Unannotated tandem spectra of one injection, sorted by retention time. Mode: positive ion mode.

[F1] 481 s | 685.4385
peak 172.9592 / 1, peak 186.9750 / 1, peak 214.9525 / 1, peak 519.2696 / 1, peak 647.3665 / 1
peak 683.5515 / 1, peak 685.4382 / 100

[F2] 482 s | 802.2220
peak 754.0052 / 2, peak 765.0217 / 2, peak 769.7369 / 3, peak 779.7814 / 3, peak 783.5409 / 76
peak 783.7766 / 2, peak 783.8759 / 100, peak 784.2104 / 69, peak 784.5431 / 27, peak 784.8785 / 13
peak 785.2103 / 3, peak 790.5283 / 2, peak 798.2181 / 2, peak 798.5522 / 9, peak 798.8859 / 12
peak 799.2175 / 6, peak 799.5588 / 4, peak 800.1393 / 2, peak 802.2183 / 28

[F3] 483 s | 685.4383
peak 90.9441 / 1, peak 158.9421 / 1, peak 172.9615 / 1, peak 176.9925 / 1, peak 186.9785 / 1
peak 240.9536 / 1, peak 519.2592 / 1, peak 619.5345 / 1, peak 647.3590 / 1, peak 683.4279 / 1
peak 685.4379 / 100

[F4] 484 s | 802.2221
peak 117.0633 / 3, peak 254.9703 / 2, peak 380.2390 / 3, peak 409.2627 / 2, peak 447.2899 / 2
peak 467.3040 / 2, peak 496.3323 / 3, peak 583.3946 / 2, peak 757.7645 / 2, peak 768.5210 / 2
peak 769.0125 / 3, peak 769.5198 / 2, peak 779.7794 / 3, peak 783.2749 / 3, peak 783.5420 / 73
peak 783.7716 / 2, peak 783.8769 / 100, peak 784.2100 / 65, peak 784.5462 / 30, peak 784.8785 / 10
peak 785.2146 / 4, peak 790.7825 / 3, peak 798.2108 / 4, peak 798.5513 / 13, peak 798.8850 / 8
peak 799.2186 / 5, peak 799.5524 / 4, peak 802.2159 / 30

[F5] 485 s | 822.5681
peak 158.1321 / 8, peak 685.4396 / 23, peak 686.4384 / 9, peak 779.5280 / 9, peak 779.7795 / 9
peak 780.0216 / 10, peak 780.2773 / 10, peak 783.5420 / 16, peak 783.8762 / 13, peak 784.2106 / 9
peak 784.5475 / 4, peak 798.2216 / 7, peak 798.5503 / 5, peak 799.2186 / 4, peak 802.2178 / 17
peak 802.5502 / 22, peak 802.8889 / 95, peak 803.2233 / 100, peak 803.5574 / 50, peak 803.8903 / 30
peak 804.2271 / 14, peak 804.5571 / 4, peak 805.0464 / 10, peak 805.2928 / 8, peak 805.5438 / 8
peak 805.7950 / 6, peak 806.0374 / 5, peak 818.5666 / 5, peak 818.9022 / 9, peak 819.2382 / 5
peak 819.5561 / 7, peak 819.8011 / 8, peak 820.0541 / 8, peak 820.3107 / 5, peak 820.5638 / 5
peak 822.5718 / 56

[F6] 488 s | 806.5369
peak 783.5391 / 29, peak 783.8740 / 33, peak 784.2081 / 24, peak 784.5417 / 13, peak 784.8735 / 7
peak 802.5483 / 5, peak 802.8868 / 68, peak 803.2209 / 100, peak 803.5554 / 79, peak 803.8905 / 39
peak 804.2242 / 16, peak 804.5571 / 6

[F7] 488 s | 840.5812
peak 583.3883 / 4, peak 687.4429 / 4, peak 783.5377 / 84, peak 783.8735 / 100, peak 784.2062 / 82
peak 784.5420 / 44, peak 784.8792 / 17, peak 785.2126 / 5, peak 794.0438 / 4, peak 794.5405 / 8
peak 794.7809 / 7, peak 802.8831 / 5, peak 803.2233 / 6, peak 805.2900 / 6, peak 805.5455 / 4
peak 805.8024 / 4, peak 806.0439 / 5, peak 816.5451 / 4, peak 817.5606 / 15, peak 817.8968 / 14
peak 818.2327 / 14, peak 818.5669 / 8, peak 820.0529 / 5, peak 821.5574 / 7, peak 821.8898 / 6
peak 822.2372 / 16, peak 822.5674 / 18, peak 822.9033 / 10, peak 823.2324 / 4, peak 836.9115 / 13
peak 837.2426 / 21, peak 837.5789 / 14, peak 837.9125 / 5, peak 838.0635 / 4, peak 838.5511 / 4
peak 840.5818 / 72

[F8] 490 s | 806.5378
peak 783.5392 / 21, peak 783.8738 / 22, peak 784.2088 / 19, peak 784.5440 / 9, peak 784.8769 / 3
peak 802.5492 / 3, peak 802.8865 / 62, peak 803.2218 / 100, peak 803.5566 / 72, peak 803.8917 / 37
peak 804.2256 / 18, peak 804.5623 / 6

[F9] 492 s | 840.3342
peak 686.4427 / 8, peak 779.7826 / 5, peak 780.0212 / 4, peak 783.5425 / 81, peak 783.8770 / 100
peak 784.2111 / 56, peak 784.5472 / 36, peak 784.8777 / 13, peak 794.2915 / 7, peak 794.5339 / 10
peak 794.7850 / 5, peak 803.2214 / 8, peak 803.5681 / 5, peak 805.2930 / 8, peak 805.5504 / 9
peak 805.7918 / 7, peak 806.0461 / 5, peak 817.5649 / 16, peak 817.8971 / 12, peak 818.2358 / 9
peak 818.5684 / 8, peak 820.0530 / 6, peak 820.2997 / 5, peak 821.9009 / 10, peak 822.2342 / 25
peak 822.5699 / 27, peak 822.9062 / 12, peak 823.2394 / 5, peak 836.5789 / 8, peak 836.9136 / 25
peak 837.2471 / 26, peak 837.5827 / 24, peak 837.9188 / 14, peak 838.2501 / 6, peak 838.8085 / 5
peak 840.3332 / 80

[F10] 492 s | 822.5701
peak 117.0649 / 3, peak 158.1327 / 7, peak 685.4388 / 23, peak 686.4407 / 8, peak 779.5289 / 5
peak 779.7779 / 8, peak 780.0268 / 10, peak 780.2812 / 4, peak 783.5389 / 7, peak 783.8773 / 7
peak 784.2088 / 4, peak 784.5400 / 3, peak 798.2120 / 2, peak 802.2192 / 8, peak 802.5511 / 16
peak 802.8881 / 82, peak 803.2240 / 100, peak 803.5573 / 56, peak 803.8926 / 27, peak 804.2291 / 14
peak 804.5591 / 4, peak 805.0405 / 6, peak 805.2956 / 8, peak 805.5438 / 9, peak 805.7936 / 5
peak 806.0455 / 4, peak 818.5717 / 7, peak 818.9033 / 7, peak 819.2360 / 3, peak 819.5511 / 7
peak 819.8055 / 7, peak 820.0571 / 6, peak 820.3026 / 9, peak 820.5552 / 5, peak 820.8052 / 2
peak 822.5728 / 91

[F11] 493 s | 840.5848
peak 687.4457 / 5, peak 783.5407 / 74, peak 783.8793 / 100, peak 784.2102 / 72, peak 784.5424 / 39
peak 784.8757 / 19, peak 785.2209 / 5, peak 794.0355 / 5, peak 794.2858 / 8, peak 794.5389 / 9
peak 802.8881 / 5, peak 803.2223 / 7, peak 805.0378 / 6, peak 805.2999 / 10, peak 805.5414 / 7
peak 806.0394 / 5, peak 817.5643 / 15, peak 817.8976 / 21, peak 818.2308 / 18, peak 818.5683 / 9
peak 819.8016 / 5, peak 821.5604 / 7, peak 822.2390 / 27, peak 822.5701 / 25, peak 822.9103 / 14
peak 823.2427 / 9, peak 826.0729 / 7, peak 836.5814 / 6, peak 836.9133 / 21, peak 837.2464 / 32
peak 837.5811 / 26, peak 837.9131 / 15, peak 838.2501 / 9, peak 838.5748 / 6, peak 838.8120 / 5
peak 840.5853 / 91

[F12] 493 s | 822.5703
peak 158.1315 / 6, peak 685.4409 / 30, peak 686.4411 / 10, peak 687.4484 / 2, peak 768.7690 / 3
peak 779.5198 / 3, peak 779.7842 / 6, peak 780.0273 / 6, peak 780.2759 / 4, peak 780.5272 / 4
peak 783.0368 / 2, peak 783.5396 / 4, peak 783.8754 / 4, peak 784.2032 / 2, peak 802.2209 / 9
peak 802.5516 / 13, peak 802.8898 / 84, peak 803.2240 / 100, peak 803.5560 / 59, peak 803.8934 / 30
peak 804.2255 / 15, peak 804.5555 / 4, peak 805.0410 / 5, peak 805.2961 / 8, peak 805.5459 / 8
peak 805.7989 / 5, peak 818.5680 / 7, peak 818.9020 / 5, peak 819.2351 / 4, peak 819.5573 / 5
peak 819.8019 / 8, peak 820.0532 / 8, peak 820.3051 / 6, peak 820.5507 / 8, peak 820.8049 / 3
peak 822.5710 / 92

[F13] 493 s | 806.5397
peak 783.5427 / 16, peak 783.8773 / 14, peak 784.2111 / 12, peak 784.5473 / 6, peak 784.8790 / 3
peak 802.5511 / 3, peak 802.8890 / 63, peak 803.2232 / 100, peak 803.5586 / 74, peak 803.8927 / 35
peak 804.2263 / 16, peak 804.5602 / 6, peak 804.8876 / 2

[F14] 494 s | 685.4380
peak 685.4378 / 100

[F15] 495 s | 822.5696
peak 158.1314 / 18, peak 685.4360 / 66, peak 686.4403 / 25, peak 687.4441 / 7, peak 779.5273 / 5
peak 779.7744 / 6, peak 780.0257 / 6, peak 780.2800 / 3, peak 783.5399 / 4, peak 783.8805 / 3
peak 784.2167 / 3, peak 784.5327 / 2, peak 802.2146 / 8, peak 802.5517 / 12, peak 802.8892 / 92
peak 803.2225 / 100, peak 803.5574 / 60, peak 803.8925 / 29, peak 804.2221 / 10, peak 804.5601 / 5
peak 805.0407 / 6, peak 805.2935 / 12, peak 805.5448 / 9, peak 805.7990 / 3, peak 806.0404 / 4
peak 818.2335 / 2, peak 818.5742 / 5, peak 818.9002 / 11, peak 819.2261 / 2, peak 819.5590 / 7
peak 819.8101 / 8, peak 820.0557 / 9, peak 820.3066 / 8, peak 820.5607 / 4, peak 820.8010 / 2
peak 822.5719 / 100

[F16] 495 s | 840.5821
peak 685.4379 / 7, peak 686.4380 / 8, peak 687.4417 / 15, peak 783.5416 / 50, peak 783.8747 / 81
peak 784.2095 / 47, peak 784.5416 / 31, peak 784.8807 / 14, peak 794.2889 / 8, peak 794.5278 / 7
peak 794.7899 / 7, peak 796.7983 / 4, peak 803.2258 / 8, peak 803.5528 / 4, peak 805.0433 / 6
peak 805.2947 / 6, peak 805.5451 / 5, peak 805.7943 / 5, peak 817.5662 / 18, peak 817.9021 / 20
peak 818.2321 / 16, peak 818.5695 / 6, peak 820.0554 / 5, peak 821.5599 / 7, peak 821.9114 / 5
peak 822.2384 / 37, peak 822.5714 / 28, peak 822.9047 / 15, peak 823.2415 / 9, peak 836.9094 / 26
peak 837.2458 / 31, peak 837.5789 / 29, peak 837.9101 / 8, peak 838.5764 / 6, peak 838.8122 / 6
peak 840.5844 / 100

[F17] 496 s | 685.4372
peak 685.4366 / 100

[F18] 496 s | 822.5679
peak 158.1315 / 18, peak 409.2598 / 3, peak 685.4369 / 100, peak 686.4423 / 40, peak 687.4467 / 7
peak 779.5212 / 4, peak 779.7755 / 2, peak 780.0312 / 3, peak 780.2717 / 2, peak 783.5397 / 4
peak 783.8625 / 3, peak 802.2158 / 4, peak 802.5469 / 5, peak 802.8881 / 67, peak 803.2222 / 81
peak 803.5557 / 51, peak 803.8889 / 25, peak 804.2270 / 14, peak 804.5548 / 3, peak 805.0434 / 6
peak 805.2914 / 6, peak 805.5431 / 7, peak 805.7961 / 5, peak 806.0552 / 4, peak 806.2898 / 2
peak 818.5637 / 4, peak 818.8990 / 7, peak 819.2396 / 4, peak 819.5590 / 4, peak 819.8039 / 7
peak 820.0508 / 6, peak 820.2994 / 4, peak 820.5567 / 4, peak 820.7908 / 3, peak 821.0392 / 3
peak 822.5687 / 88

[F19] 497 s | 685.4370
peak 685.4365 / 100

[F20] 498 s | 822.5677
peak 158.1317 / 16, peak 685.4361 / 100, peak 686.4385 / 37, peak 687.4421 / 8, peak 688.4447 / 2
peak 779.7772 / 3, peak 780.0192 / 3, peak 783.5335 / 2, peak 783.8687 / 2, peak 802.2135 / 4
peak 802.5503 / 5, peak 802.8877 / 53, peak 803.2213 / 58, peak 803.5567 / 40, peak 803.8889 / 20
peak 804.2267 / 7, peak 805.0419 / 3, peak 805.2931 / 5, peak 805.5383 / 3, peak 805.7950 / 3
peak 818.5623 / 3, peak 818.9055 / 4, peak 819.5522 / 4, peak 819.8016 / 6, peak 820.0546 / 5
peak 820.3071 / 4, peak 820.5565 / 4, peak 822.5695 / 75

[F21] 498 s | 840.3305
peak 685.4370 / 12, peak 686.4410 / 69, peak 687.4406 / 32, peak 688.4386 / 6, peak 783.5394 / 33
peak 783.8746 / 49, peak 784.2095 / 32, peak 784.5428 / 12, peak 784.8801 / 11, peak 794.2888 / 7
peak 794.5345 / 7, peak 802.8879 / 8, peak 803.2170 / 9, peak 803.5535 / 7, peak 805.2905 / 11
peak 805.5331 / 6, peak 805.7927 / 6, peak 817.5580 / 14, peak 817.8942 / 20, peak 818.2281 / 11
peak 818.5654 / 10, peak 820.2985 / 6, peak 821.5593 / 6, peak 821.8975 / 10, peak 822.2325 / 40
peak 822.5675 / 31, peak 822.9031 / 23, peak 823.2304 / 7, peak 836.5791 / 10, peak 836.9094 / 28
peak 837.2445 / 36, peak 837.5768 / 30, peak 837.9091 / 12, peak 838.2482 / 6, peak 838.5692 / 6
peak 840.3294 / 100

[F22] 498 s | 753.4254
peak 88.0818 / 12, peak 685.4366 / 100, peak 686.4402 / 44, peak 687.4428 / 12, peak 749.8494 / 2
peak 750.1834 / 2

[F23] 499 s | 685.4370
peak 685.4364 / 100

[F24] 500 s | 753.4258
peak 88.0813 / 12, peak 685.4355 / 100, peak 686.4398 / 50, peak 687.4464 / 12, peak 749.8542 / 3
peak 750.1843 / 2

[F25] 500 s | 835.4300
peak 685.4356 / 100, peak 686.4395 / 43, peak 687.4440 / 13, peak 783.5342 / 6, peak 783.8787 / 5
peak 784.2070 / 3, peak 784.5417 / 2, peak 794.5308 / 2, peak 794.7845 / 3, peak 803.2203 / 2
peak 803.5529 / 2, peak 803.8891 / 3, peak 816.2936 / 3, peak 816.5585 / 2, peak 817.5575 / 5
peak 817.8900 / 3, peak 818.2265 / 2, peak 831.9029 / 2, peak 832.2393 / 6, peak 832.5735 / 7
peak 832.9045 / 4, peak 833.2426 / 2

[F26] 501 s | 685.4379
peak 685.4379 / 100

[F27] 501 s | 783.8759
peak 105.0421 / 1, peak 116.1171 / 2, peak 118.0963 / 3, peak 122.0698 / 3, peak 124.0608 / 3
peak 215.1279 / 2, peak 389.2469 / 1, peak 409.7627 / 1, peak 467.3006 / 2, peak 505.3198 / 1
peak 525.3492 / 1, peak 612.4143 / 1, peak 724.2457 / 2, peak 743.2491 / 1, peak 747.0110 / 2
peak 747.2645 / 1, peak 747.7468 / 1, peak 758.1228 / 1, peak 768.0273 / 1, peak 768.5258 / 4
peak 768.7681 / 4, peak 769.0200 / 4, peak 769.5176 / 3, peak 770.5223 / 2, peak 780.0250 / 4
peak 780.2763 / 6, peak 780.5203 / 5, peak 780.7666 / 2, peak 781.0305 / 2, peak 781.2731 / 1
peak 781.5341 / 2, peak 781.7454 / 2, peak 781.9395 / 2, peak 783.8761 / 100

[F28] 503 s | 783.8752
peak 116.1153 / 3, peak 118.0965 / 6, peak 122.0699 / 4, peak 124.0593 / 6, peak 157.0993 / 2
peak 186.9737 / 2, peak 240.9512 / 2, peak 438.2856 / 3, peak 438.7841 / 3, peak 467.8053 / 2
peak 496.3241 / 2, peak 583.3845 / 2, peak 607.3915 / 2, peak 612.4233 / 3, peak 663.4628 / 2
peak 664.4551 / 2, peak 743.5004 / 2, peak 758.5325 / 3, peak 768.5101 / 2, peak 768.7689 / 7
peak 769.0108 / 5, peak 769.2667 / 4, peak 769.5305 / 3, peak 770.3294 / 2, peak 772.5042 / 2
peak 779.7814 / 3, peak 780.0206 / 5, peak 780.2722 / 9, peak 780.5206 / 7, peak 780.7733 / 4
peak 781.0168 / 2, peak 781.2819 / 2, peak 781.3447 / 2, peak 781.5342 / 3, peak 781.7294 / 2
peak 783.8730 / 100

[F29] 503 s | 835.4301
peak 685.4368 / 100, peak 686.4409 / 49, peak 687.4438 / 14, peak 688.4435 / 2, peak 783.5366 / 3
peak 783.8746 / 3, peak 784.2117 / 2, peak 794.7843 / 2, peak 803.5610 / 2, peak 817.8967 / 2
peak 831.5714 / 2, peak 832.2354 / 5, peak 832.5706 / 4

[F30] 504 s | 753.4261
peak 88.0813 / 6, peak 685.4365 / 100, peak 686.4398 / 48, peak 687.4434 / 12, peak 688.4489 / 2

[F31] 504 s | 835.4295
peak 685.4366 / 100, peak 686.4407 / 42, peak 687.4449 / 12, peak 783.8738 / 2, peak 803.2222 / 2
peak 832.2361 / 3, peak 832.5697 / 4

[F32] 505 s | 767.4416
peak 102.0988 / 20, peak 103.1032 / 2, peak 685.4362 / 100, peak 686.4388 / 49, peak 687.4404 / 11
peak 688.4470 / 2, peak 703.4440 / 2

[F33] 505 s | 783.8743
peak 104.9644 / 2, peak 116.1160 / 3, peak 118.0969 / 7, peak 122.0729 / 3, peak 124.0606 / 12
peak 389.2498 / 3, peak 409.2621 / 5, peak 409.7637 / 3, peak 438.2791 / 3, peak 552.3238 / 3
peak 607.3865 / 4, peak 608.4067 / 2, peak 663.4565 / 2, peak 747.7673 / 2, peak 758.5233 / 3
peak 758.8575 / 3, peak 768.0278 / 3, peak 768.5165 / 3, peak 768.7689 / 5, peak 769.0162 / 5
peak 769.2712 / 4, peak 770.0099 / 3, peak 773.0173 / 3, peak 780.0217 / 8, peak 780.2690 / 5
peak 780.5205 / 6, peak 781.0270 / 2, peak 781.5118 / 3, peak 781.9280 / 3, peak 782.0517 / 2
peak 782.3019 / 3, peak 783.8731 / 100

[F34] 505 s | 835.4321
peak 685.4379 / 100, peak 686.4415 / 45, peak 687.4452 / 11, peak 688.4450 / 2, peak 803.2169 / 3
peak 803.5537 / 2, peak 803.8892 / 2, peak 832.2372 / 3, peak 832.5757 / 3, peak 832.9104 / 2

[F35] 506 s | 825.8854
peak 685.4389 / 7, peak 686.4404 / 49, peak 687.4458 / 12, peak 688.4453 / 4, peak 783.5336 / 2
peak 802.2168 / 3, peak 802.5529 / 3, peak 802.8873 / 49, peak 803.2230 / 60, peak 803.5587 / 42
peak 803.8929 / 24, peak 804.2300 / 8, peak 804.5570 / 3, peak 805.2934 / 2, peak 805.5446 / 3
peak 805.7926 / 2, peak 821.8959 / 7, peak 822.2357 / 67, peak 822.5706 / 100, peak 822.9053 / 74
peak 823.2379 / 37, peak 823.5735 / 19, peak 823.9090 / 5, peak 824.2407 / 3

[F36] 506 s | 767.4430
peak 101.0433 / 2, peak 102.0993 / 24, peak 103.1014 / 2, peak 685.4383 / 100, peak 686.4413 / 48
peak 687.4467 / 14, peak 688.4563 / 2

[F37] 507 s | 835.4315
peak 685.4375 / 100, peak 686.4414 / 50, peak 687.4440 / 12, peak 783.8748 / 2, peak 794.2810 / 2
peak 794.5378 / 2, peak 803.2230 / 4, peak 803.5565 / 4, peak 803.8965 / 3, peak 817.9012 / 2
peak 831.5658 / 3, peak 831.8075 / 2, peak 831.9095 / 3, peak 832.2397 / 5, peak 832.5837 / 4
peak 832.8997 / 2

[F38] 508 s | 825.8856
peak 685.4362 / 7, peak 686.4418 / 34, peak 687.4446 / 11, peak 802.8892 / 49, peak 803.2227 / 65
peak 803.5574 / 44, peak 803.8921 / 22, peak 804.2311 / 9, peak 804.5555 / 4, peak 805.2950 / 4
peak 805.5526 / 2, peak 805.7876 / 3, peak 821.9013 / 6, peak 822.2358 / 71, peak 822.5697 / 100
peak 822.9051 / 70, peak 823.2396 / 41, peak 823.5710 / 17, peak 823.9102 / 6

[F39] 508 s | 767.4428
peak 101.0425 / 4, peak 102.0994 / 23, peak 103.1029 / 2, peak 685.4373 / 100, peak 686.4418 / 49
peak 687.4444 / 12

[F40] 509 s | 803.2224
peak 117.0638 / 1, peak 175.1120 / 1, peak 186.1049 / 1, peak 371.2371 / 1, peak 380.2390 / 1
peak 389.2428 / 1, peak 409.2614 / 1, peak 409.7611 / 1, peak 438.2805 / 1, peak 438.7824 / 1
peak 447.2891 / 1, peak 467.3022 / 1, peak 467.8077 / 1, peak 496.3282 / 1, peak 525.3444 / 2
peak 554.3666 / 1, peak 554.8690 / 1, peak 583.3977 / 1, peak 583.8976 / 1, peak 612.4074 / 1
peak 621.4207 / 1, peak 641.4377 / 1, peak 685.4446 / 1, peak 737.5083 / 1, peak 757.5114 / 1
peak 758.0165 / 1, peak 768.7682 / 1, peak 783.0356 / 1, peak 783.5390 / 2, peak 783.7802 / 1
peak 783.8740 / 1, peak 784.2029 / 1, peak 795.5546 / 1, peak 801.5438 / 1, peak 803.2217 / 100

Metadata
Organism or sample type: Paenibacillus
Mass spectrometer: impact HD
Preparation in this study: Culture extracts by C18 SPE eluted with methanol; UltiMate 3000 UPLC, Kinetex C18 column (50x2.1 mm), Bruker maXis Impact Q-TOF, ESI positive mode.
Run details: time: 48 h; treatment: coffee extract; material: bacterial culture extract; medium: Nutrient Broth
Project: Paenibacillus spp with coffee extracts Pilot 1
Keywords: Paenibacillus, Coffee
